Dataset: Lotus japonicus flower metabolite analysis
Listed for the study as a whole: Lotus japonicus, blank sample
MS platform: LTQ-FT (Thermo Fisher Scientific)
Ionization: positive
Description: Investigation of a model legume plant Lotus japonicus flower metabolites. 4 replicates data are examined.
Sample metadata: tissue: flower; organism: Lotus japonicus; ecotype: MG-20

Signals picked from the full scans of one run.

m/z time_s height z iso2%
304.151 337 2.2e4 - -
292.846 338 5.8e4 - -
380.063 338 2.5e4 - -
429.242 338 1.4e4 - -
418.019 338 3.2e4 - -
202.031 340 6.0e4 - -
344.817 341 3.1e4 - -
426.781 341 2.9e4 - -
686.631 341 2.2e4 - -
380.775 341 6.0e4 - -
394.791 341 5.3e4 - -
684.634 341 3.7e4 - -
464.737 341 3.7e4 - -
310.829 341 2.9e4 - -
510.743 341 2.0e4 - -
432.747 342 4.6e4 - -
646.678 342 3.9e4 - -
594.706 343 3.3e4 - -
768.596 343 3.0e4 - -
212.852 343 2.1e4 - -
680.665 344 1.2e4 - -
429.242 344 1.4e4 - -
544.731 344 1.2e4 - -
448.743 346 5.9e4 - -
366.778 346 5.0e4 - -
356.749 347 6.0e4 - -
354.752 347 4.9e4 - -
438.714 347 4.6e4 - -
270.790 347 4.2e4 - -
522.677 347 4.0e4 - -
524.673 347 3.6e4 - -
440.711 348 4.3e4 - -
608.636 348 3.4e4 - -
450.741 348 3.3e4 - -
682.569 348 2.7e4 - -
272.787 348 2.1e4 - -
766.531 349 2.7e4 - -
606.638 349 2.4e4 - -
532.705 349 3.9e4 - -
302.988 349 2.0e4 - -
